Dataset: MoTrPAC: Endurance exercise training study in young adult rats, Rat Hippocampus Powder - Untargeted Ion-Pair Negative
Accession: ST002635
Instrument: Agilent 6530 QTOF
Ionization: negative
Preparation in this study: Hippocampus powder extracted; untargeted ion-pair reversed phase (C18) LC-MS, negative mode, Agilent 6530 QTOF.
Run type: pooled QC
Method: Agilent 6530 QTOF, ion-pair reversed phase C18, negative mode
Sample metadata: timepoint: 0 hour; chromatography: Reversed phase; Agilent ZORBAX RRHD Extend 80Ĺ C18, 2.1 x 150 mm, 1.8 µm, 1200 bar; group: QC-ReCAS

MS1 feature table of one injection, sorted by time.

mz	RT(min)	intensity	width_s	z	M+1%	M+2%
1059.778	17.03	9.3e2	5	-	-	-
590.395	17.03	8.4e2	8	-	-	-
931.524	17.05	2.4e3	12	-	-	-
841.480	17.05	2.4e3	6	-	-	-
1108.852	17.05	2.2e3	10	1	64	64
699.229	17.05	2.1e3	8	-	-	-
702.199	17.05	1.9e3	6	-	-	-
467.171	17.05	1.7e3	7	-	-	-
1065.821	17.05	1.6e3	10	1	92	-
426.206	17.05	1.5e3	8	-	-	-
561.486	17.05	1.4e3	13	1	48	-
836.532	17.05	1.4e3	27	-	-	-
693.279	17.05	1.3e3	11	-	-	-
623.571	17.05	1.1e3	12	-	-	-
864.596	17.05	1.1e3	9	-	-	-
539.504	17.05	9.5e2	10	-	-	-
794.493	17.05	8.6e2	7	-	-	-
465.176	17.07	3.4e3	8	-	-	-
977.774	17.07	3.1e3	6	1	86	-
538.197	17.07	2.8e3	10	-	-	-
838.503	17.07	2.4e3	8	1	47	-
702.207	17.07	2.0e3	7	-	-	-
705.178	17.07	1.7e3	9	-	-	-
1062.752	17.07	1.4e3	5	-	-	-
957.797	17.07	1.4e3	9	1	50	-
534.454	17.07	1.2e3	10	-	-	-
923.482	17.07	1.1e3	11	-	-	-
969.585	17.07	1.1e3	13	-	-	-
623.576	17.07	9.5e2	7	-	-	-
1011.855	17.08	2.2e3	13	-	-	-
454.222	17.08	2.1e3	10	-	-	-
794.569	17.08	1.0e3	13	-	-	-
874.585	17.10	1.3e3	19	-	-	-
399.321	17.10	8.4e2	10	-	-	-
846.553	17.12	2.8e3	43	-	-	-
921.786	17.12	1.3e3	5	-	-	-
928.538	17.12	1.0e3	4	-	-	-
904.521	17.12	8.9e2	13	-	-	-
697.536	17.13	3.6e3	7	1	50	22
700.511	17.13	3.4e3	5	1	38	-
780.553	17.13	1.6e3	7	-	-	-
491.191	17.13	1.0e3	5	-	-	-
779.541	17.13	9.3e2	5	-	-	-
558.266	17.15	2.6e3	7	-	-	-
767.528	17.15	1.6e3	15	-	-	-
572.314	17.15	1.2e3	8	-	-	-
811.502	17.15	8.5e2	6	-	-	-
955.589	17.15	8.3e2	10	-	-	-
619.567	17.17	3.1e3	6	1	47	-
555.290	17.17	2.5e3	5	-	-	-
479.235	17.17	2.3e3	7	-	-	-
564.345	17.17	1.7e3	6	1	34	-
723.553	17.17	1.6e3	6	-	-	-
956.634	17.17	1.5e3	35	-	-	-
803.607	17.17	1.1e3	14	-	-	-
639.577	17.17	1.0e3	8	-	-	-
564.213	17.17	9.6e2	5	-	-	-
1009.832	17.18	2.1e3	8	1	69	-
561.238	17.18	1.7e3	10	-	-	-
1055.888	17.18	1.5e3	9	1	80	65
1057.532	17.18	1.4e3	28	-	-	-
862.562	17.18	1.1e3	16	-	-	-
726.525	17.18	1.0e3	4	-	-	-
587.503	17.18	1.0e3	12	-	-	-
825.605	17.18	1.0e3	44	-	-	-
903.567	17.18	9.8e2	10	-	-	-
1037.872	17.18	9.5e2	4	-	-	-
894.622	17.18	9.0e2	13	-	-	-
957.617	17.20	1.8e3	9	1	83	-
836.627	17.20	9.9e2	30	-	-	-
734.621	17.20	8.8e2	8	-	-	-
63.993	17.20	8.7e2	9	-	-	-
900.596	17.22	9.7e2	17	-	-	-
816.507	17.23	2.0e3	17	-	-	-
856.498	17.23	1.6e3	11	-	-	-
492.343	17.23	1.2e3	8	-	-	-
814.544	17.23	1.0e3	23	-	-	-
901.580	17.23	9.9e2	9	-	-	-
383.317	17.23	9.5e2	10	-	-	-
784.546	17.23	9.4e2	20	-	-	-
463.289	17.25	2.6e3	9	1	44	-
446.332	17.25	1.4e3	8	-	-	-
940.599	17.25	9.3e2	18	-	-	-
769.549	17.25	9.0e2	10	-	-	-
975.574	17.25	8.7e2	14	-	-	-
708.546	17.26	1.0e3	9	-	-	-
469.029	17.28	3.1e3	23	-	-	-
856.571	17.28	3.0e3	28	-	-	-
896.625	17.28	1.4e3	9	1	79	-
898.599	17.28	1.4e3	16	-	-	-
862.626	17.28	1.1e3	17	-	-	-
813.511	17.28	1.1e3	12	-	-	-
960.610	17.28	8.9e2	10	-	-	-
621.398	17.28	8.5e2	9	-	-	-
956.566	17.28	8.4e2	12	-	-	-
746.613	17.30	2.4e3	31	-	-	-
670.629	17.30	2.2e3	39	-	-	-
794.557	17.30	1.7e3	16	-	-	-
878.544	17.30	1.2e3	10	-	-	-
392.974	17.30	9.6e2	6	-	-	-
